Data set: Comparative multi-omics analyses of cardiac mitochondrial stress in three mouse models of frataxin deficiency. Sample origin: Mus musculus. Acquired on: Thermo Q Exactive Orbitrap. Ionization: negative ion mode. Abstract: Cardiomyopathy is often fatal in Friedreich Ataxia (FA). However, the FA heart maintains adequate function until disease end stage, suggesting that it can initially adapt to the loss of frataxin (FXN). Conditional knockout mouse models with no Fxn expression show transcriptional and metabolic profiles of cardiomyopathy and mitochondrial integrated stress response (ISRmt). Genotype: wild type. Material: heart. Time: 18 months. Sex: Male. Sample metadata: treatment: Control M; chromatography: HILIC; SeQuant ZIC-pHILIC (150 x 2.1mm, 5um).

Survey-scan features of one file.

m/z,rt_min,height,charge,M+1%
285.093,8.22,2.8e4,-,-
216.013,8.24,1.1e5,-,-
359.027,8.24,1.0e5,-,-
94.972,8.24,9.3e4,-,-
145.014,8.24,5.2e4,-,-
129.092,8.24,4.6e4,-,-
283.041,8.24,4.5e4,-,-
222.969,8.24,4.3e4,-,-
150.042,8.24,2.5e4,-,-
329.016,8.26,9.2e4,-,-
171.015,8.26,9.1e4,-,-
228.000,8.26,7.5e4,-,-
130.042,8.26,5.8e4,-,-
114.024,8.26,4.9e4,-,-
411.019,8.26,1.8e4,-,-
172.031,8.28,5.5e4,-,-
145.087,8.28,3.9e4,-,-
155.071,8.28,3.8e4,-,-
229.997,8.28,3.2e4,-,-
201.053,8.30,8.1e4,-,-
186.992,8.30,5.0e4,-,-
203.050,8.30,3.9e4,-,-
116.928,8.32,8.9e4,-,-
225.098,8.32,4.4e4,-,-
202.072,8.32,3.7e4,-,-
86.025,8.32,2.9e4,-,-
299.091,8.34,6.6e4,-,-
274.061,8.34,3.8e4,-,-
284.267,8.34,2.9e4,-,-
292.031,8.34,2.7e4,-,-
405.002,8.34,2.7e4,-,-
201.030,8.34,1.8e4,-,-
134.894,8.36,1.2e5,-,-
197.056,8.36,2.7e4,-,-
203.029,8.36,2.5e4,-,-
168.078,8.39,7.5e4,-,-
219.007,8.39,3.7e4,-,-
354.048,8.39,2.9e4,-,-
253.031,8.41,1.4e5,-,-
196.059,8.41,5.1e4,-,-
112.988,8.41,4.9e4,-,-
169.087,8.41,4.4e4,-,-
154.025,8.41,4.1e4,-,-
121.944,8.41,2.7e4,-,-
142.020,8.43,1.5e5,-,-
256.068,8.43,6.1e4,-,-
198.074,8.43,4.1e4,-,-
258.083,8.43,3.6e4,-,-
274.961,8.43,3.0e4,-,-
110.001,8.43,2.9e4,-,-
218.999,8.43,2.6e4,-,-
305.023,8.43,2.2e4,-,-
180.041,8.43,2.2e4,-,-
217.083,8.45,1.4e5,-,-
135.031,8.45,6.1e4,-,-
88.012,8.45,4.1e4,-,-
133.014,8.45,2.6e4,-,-
203.103,8.47,6.5e4,-,-
139.040,8.47,2.9e4,-,-
153.067,8.47,2.1e4,-,-
137.940,8.47,2.0e4,-,-
272.045,8.49,4.8e4,-,-
132.982,8.49,4.1e4,-,-
256.019,8.49,4.0e4,-,-
143.021,8.49,3.0e4,-,-
169.025,8.49,2.5e4,-,-
90.050,8.49,1.5e4,-,-
211.082,8.51,4.0e4,-,-
195.933,8.51,2.2e4,-,-
72.009,8.51,2.0e4,-,-
301.980,8.53,4.9e4,-,-
159.102,8.53,3.0e4,-,-
286.003,8.53,2.9e4,-,-
125.900,8.53,2.8e4,-,-
163.051,8.53,1.8e4,-,-
116.934,8.55,5.0e4,-,-
237.091,8.55,4.0e4,-,-
187.038,8.55,3.7e4,-,-
237.008,8.55,2.9e4,-,-
309.015,8.55,2.6e4,-,-
108.020,8.55,2.2e4,-,-
170.082,8.55,1.8e4,-,-
210.038,8.57,7.4e4,-,-
178.014,8.57,4.3e4,-,-
286.024,8.57,3.7e4,-,-
263.117,8.57,3.3e4,-,-
321.051,8.57,2.8e4,-,-
317.171,8.57,2.1e4,-,-
270.047,8.57,1.9e4,-,-
236.992,8.57,1.8e4,-,-
193.062,8.57,1.4e4,-,-
149.988,8.59,3.6e4,-,-
96.987,8.59,2.6e4,-,-
211.036,8.59,2.3e4,-,-
256.996,8.59,2.3e4,-,-
85.004,8.59,1.8e4,-,-
127.076,8.59,1.6e4,-,-
213.124,8.61,7.0e4,-,-
213.013,8.61,6.4e4,-,-
135.031,8.61,5.8e4,-,-
228.083,8.61,2.9e4,-,-
273.145,8.61,2.9e4,-,-
109.000,8.61,2.8e4,-,-
280.068,8.61,2.7e4,-,-
361.989,8.61,2.5e4,-,-
168.066,8.61,2.5e4,-,-
431.586,8.61,2.4e4,-,-
161.010,8.61,2.0e4,-,-
181.050,8.61,1.9e4,-,-
219.977,8.63,1.4e5,-,-
359.014,8.63,8.3e4,-,-
374.992,8.63,8.0e4,-,-
204.000,8.63,5.8e4,-,-
391.020,8.63,5.0e4,-,-
139.051,8.63,4.5e4,-,-
441.017,8.63,3.5e4,-,-
456.995,8.63,2.9e4,-,-
203.030,8.63,2.8e4,-,-
222.952,8.63,2.7e4,-,-
185.994,8.63,2.6e4,-,-
343.036,8.63,2.3e4,-,-
377.966,8.63,2.2e4,-,-
463.012,8.63,1.9e4,-,-
111.028,8.63,1.9e4,-,-
368.027,8.63,1.8e4,-,-
253.995,8.63,1.5e4,-,-
205.025,8.63,1.4e4,-,-
220.996,8.65,7.1e4,-,-
89.140,8.65,5.4e4,-,-
152.023,8.65,4.2e4,-,-
150.002,8.65,3.8e4,-,-
365.031,8.65,3.4e4,-,-
290.135,8.65,2.2e4,-,-
109.008,8.65,2.2e4,-,-
111.045,8.65,2.2e4,-,-
188.035,8.65,1.9e4,-,-
144.038,8.65,1.7e4,-,-
119.025,8.65,1.6e4,-,-
283.028,8.67,1.0e5,1,19
123.902,8.67,9.8e4,-,-
125.900,8.67,2.9e4,-,-
143.991,8.69,1.3e5,-,-
197.045,8.69,2.0e4,-,-
112.012,8.69,1.4e4,-,-
121.041,8.71,1.9e4,-,-
360.016,8.71,1.8e4,-,-
155.010,8.73,9.9e4,-,-
195.044,8.73,5.0e4,-,-
158.126,8.73,1.8e4,-,-
320.062,8.75,4.2e4,-,-
302.051,8.77,4.0e4,-,-
163.003,8.77,3.4e4,-,-
89.115,8.77,2.4e4,-,-
244.985,8.77,2.3e4,-,-
376.129,8.77,2.1e4,-,-
153.055,8.77,2.0e4,-,-
125.043,8.77,2.0e4,-,-
185.056,8.77,1.6e4,-,-
206.046,8.77,1.5e4,-,-
131.054,8.77,1.4e4,-,-
125.061,8.77,1.3e4,-,-
223.093,8.79,1.5e5,-,-
89.047,8.79,1.3e5,-,-
180.033,8.79,8.5e4,-,-
187.108,8.79,7.9e4,-,-
378.108,8.79,7.4e4,-,-
208.061,8.79,2.3e4,-,-
114.002,8.79,2.3e4,-,-
139.039,8.79,2.2e4,-,-
191.046,8.79,1.8e4,-,-
137.940,8.79,1.3e4,-,-
198.071,8.81,7.3e4,-,-
121.031,8.81,3.4e4,-,-
278.077,8.81,1.8e4,-,-
360.151,8.81,1.8e4,-,-
127.001,8.83,1.2e5,-,-
381.224,8.83,1.2e5,1,18
124.007,8.83,1.1e5,-,-
250.129,8.83,9.8e4,-,-
187.072,8.83,7.1e4,-,-
99.045,8.83,5.5e4,-,-
542.329,8.83,5.2e4,-,-
540.349,8.83,4.1e4,-,-
125.900,8.83,3.6e4,-,-
173.045,8.83,3.1e4,-,-
225.055,8.83,2.9e4,-,-
150.042,8.83,2.5e4,-,-
197.056,8.83,2.2e4,-,-
144.038,8.83,2.1e4,-,-
189.088,8.83,2.0e4,-,-
193.071,8.83,2.0e4,-,-
175.051,8.83,1.8e4,-,-
185.045,8.83,1.8e4,-,-
243.062,8.83,1.4e4,-,-
144.103,8.85,4.1e4,-,-
183.027,8.85,4.0e4,-,-
201.088,8.85,3.4e4,-,-
300.142,8.85,2.3e4,-,-
172.025,8.85,2.1e4,-,-
123.045,8.85,1.9e4,-,-
302.122,8.87,9.6e4,-,-
156.991,8.87,7.6e4,-,-
217.119,8.87,5.2e4,-,-
259.013,8.87,4.4e4,-,-
362.130,8.87,4.1e4,-,-
228.009,8.87,3.9e4,-,-
175.025,8.87,2.8e4,-,-
97.029,8.87,1.9e4,-,-
539.213,8.87,1.7e4,-,-
89.046,8.90,1.5e5,-,-
169.098,8.90,4.6e4,-,-
379.244,8.90,3.0e4,-,-
204.124,8.90,2.6e4,-,-
171.041,8.90,2.5e4,-,-
190.051,8.90,2.1e4,-,-
256.059,8.90,1.7e4,-,-
209.030,8.92,5.5e4,-,-
119.038,8.92,1.7e4,-,-
72.009,8.92,1.6e4,-,-
165.041,8.92,1.6e4,-,-
228.084,8.92,1.4e4,-,-
135.030,8.94,7.1e4,-,-
343.187,8.94,5.0e4,-,-
130.014,8.94,3.7e4,-,-
155.082,8.94,3.5e4,-,-
89.008,8.94,3.1e4,-,-
248.094,8.94,3.1e4,-,-
208.119,8.94,2.9e4,-,-
192.023,8.94,2.7e4,-,-
127.023,8.94,1.5e4,-,-
341.171,8.96,1.1e5,1,19
308.115,8.96,5.0e4,-,-
198.090,8.96,3.5e4,-,-
100.040,8.96,3.1e4,-,-
129.970,8.96,2.5e4,-,-
237.098,8.96,2.5e4,-,-
112.012,8.96,2.0e4,-,-
217.013,8.96,1.9e4,-,-
195.041,8.96,1.8e4,-,-
203.067,8.96,1.7e4,-,-
152.071,8.96,1.5e4,-,-
270.101,8.98,1.0e5,-,-
423.175,8.98,3.2e4,-,-
171.077,8.98,3.1e4,-,-
173.057,8.98,2.8e4,-,-
121.039,8.98,2.6e4,-,-
236.077,8.98,2.5e4,-,-
339.192,8.98,2.4e4,-,-
82.030,8.98,2.3e4,-,-
327.129,8.98,1.7e4,-,-
85.004,8.98,1.7e4,-,-
118.030,8.98,1.6e4,-,-
131.054,8.98,1.5e4,-,-
89.140,9.00,2.9e4,-,-
259.130,9.00,2.6e4,-,-
201.113,9.00,2.4e4,-,-
415.219,9.00,2.0e4,-,-
153.055,9.00,1.8e4,-,-
111.028,9.00,1.8e4,-,-
205.025,9.00,1.6e4,-,-
202.987,9.02,1.1e5,-,-
338.056,9.02,7.1e4,-,-
209.024,9.02,5.6e4,-,-
150.001,9.02,4.5e4,-,-
249.126,9.02,3.5e4,-,-
238.025,9.02,3.0e4,-,-
311.037,9.02,2.2e4,-,-
137.010,9.02,1.9e4,-,-
174.012,9.02,1.8e4,-,-
262.069,9.04,1.4e5,-,-
120.066,9.04,1.3e5,-,-
140.986,9.04,5.2e4,-,-
274.051,9.04,3.6e4,-,-
100.961,9.04,3.4e4,-,-
163.051,9.04,2.1e4,-,-
139.023,9.04,2.0e4,-,-
173.118,9.04,1.9e4,-,-
301.140,9.04,1.9e4,-,-
83.014,9.04,1.8e4,-,-
130.060,9.04,1.7e4,-,-
272.054,9.06,1.2e5,-,-
166.072,9.06,1.1e5,-,-
98.967,9.06,7.9e4,-,-
157.050,9.06,7.6e4,-,-
299.073,9.06,6.4e4,-,-
242.052,9.06,5.4e4,-,-
322.078,9.06,4.9e4,-,-
154.026,9.06,4.4e4,-,-
119.039,9.06,2.5e4,-,-
177.048,9.06,2.0e4,-,-
119.031,9.06,1.9e4,-,-
196.025,9.06,1.7e4,-,-
186.041,9.06,1.7e4,-,-
128.040,9.06,1.7e4,-,-
163.999,9.06,1.6e4,-,-
116.972,9.08,1.3e5,-,-
283.028,9.08,1.2e5,1,20
89.002,9.08,1.2e5,-,-
187.010,9.08,5.4e4,-,-
420.058,9.08,4.1e4,-,-
138.023,9.08,4.1e4,-,-
113.061,9.08,3.1e4,-,-
92.928,9.08,2.9e4,-,-
344.072,9.08,2.5e4,-,-
305.023,9.08,1.9e4,-,-
137.940,9.08,1.6e4,-,-
361.012,9.08,1.4e4,-,-
115.023,9.08,1.4e4,-,-
112.988,9.10,6.1e4,-,-
135.031,9.10,5.7e4,-,-
132.982,9.10,4.8e4,-,-
255.019,9.10,3.7e4,-,-
180.079,9.10,3.4e4,-,-
176.046,9.10,3.1e4,-,-
150.948,9.10,1.8e4,-,-
106.981,9.10,1.8e4,-,-
138.039,9.10,1.8e4,-,-
359.014,9.12,9.2e4,-,-
170.833,9.12,7.9e4,-,-
135.945,9.12,3.9e4,-,-
181.085,9.12,2.1e4,-,-
165.055,9.12,1.6e4,-,-
132.038,9.12,1.6e4,-,-
192.958,9.14,1.4e5,-,-
176.981,9.14,6.5e4,-,-
194.955,9.14,5.2e4,-,-
168.836,9.14,5.2e4,-,-
172.830,9.14,4.4e4,-,-
150.000,9.14,3.9e4,-,-
178.978,9.14,3.7e4,-,-
256.996,9.14,3.6e4,-,-
159.077,9.14,3.5e4,-,-
121.944,9.14,3.2e4,-,-
94.981,9.14,2.6e4,-,-
94.925,9.14,2.3e4,-,-
79.957,9.14,2.1e4,-,-
146.063,9.14,1.9e4,-,-
210.098,9.14,1.4e4,-,-
140.072,9.14,1.3e4,-,-
119.947,9.16,1.1e5,-,-
121.031,9.16,3.3e4,-,-
181.050,9.16,1.7e4,-,-
447.034,9.16,1.6e4,-,-
209.969,9.18,9.5e4,-,-
374.992,9.18,8.7e4,-,-
167.035,9.18,6.1e4,-,-
173.082,9.18,4.6e4,-,-
125.991,9.18,4.5e4,-,-
441.017,9.18,4.2e4,-,-
456.995,9.18,4.0e4,-,-
356.964,9.18,2.2e4,-,-
360.016,9.18,2.2e4,-,-
300.009,9.18,2.2e4,-,-
183.041,9.18,1.6e4,-,-
334.970,9.18,1.5e4,-,-
317.018,9.20,5.4e4,-,-
182.950,9.20,4.4e4,-,-
206.994,9.20,4.0e4,-,-
124.986,9.20,3.6e4,-,-
282.980,9.20,3.3e4,-,-
141.011,9.20,1.9e4,-,-
188.056,9.20,1.9e4,-,-
188.905,9.20,1.6e4,-,-
157.062,9.22,4.0e4,-,-
191.035,9.22,2.0e4,-,-
523.020,9.22,2.0e4,-,-
538.997,9.22,1.9e4,-,-
97.029,9.22,1.8e4,-,-
128.030,9.22,1.7e4,-,-
89.002,9.24,8.9e4,-,-
149.988,9.24,3.7e4,-,-
272.972,9.24,1.9e4,-,-
109.000,9.26,2.6e4,-,-
234.098,9.26,2.5e4,-,-
172.098,9.26,2.3e4,-,-
108.996,9.26,2.3e4,-,-
195.010,9.26,1.6e4,-,-
145.062,9.29,3.9e4,-,-
140.010,9.29,2.8e4,-,-
283.035,9.29,2.5e4,-,-
168.041,9.29,1.8e4,-,-
193.013,9.31,5.1e4,-,-
118.005,9.31,2.6e4,-,-
149.010,9.31,2.4e4,-,-
109.008,9.31,2.4e4,-,-
119.025,9.31,1.9e4,-,-
97.041,9.31,1.4e4,-,-
216.992,9.33,2.5e4,-,-
381.051,9.33,2.4e4,-,-
150.042,9.33,2.3e4,-,-
307.070,9.33,2.1e4,-,-
153.056,9.33,1.9e4,-,-
479.031,9.33,1.9e4,-,-
255.096,9.33,1.9e4,-,-
127.076,9.33,1.9e4,-,-
214.995,9.35,5.2e4,-,-
158.033,9.35,4.0e4,-,-
315.026,9.35,3.7e4,-,-
299.048,9.35,2.5e4,-,-
343.037,9.35,2.1e4,-,-
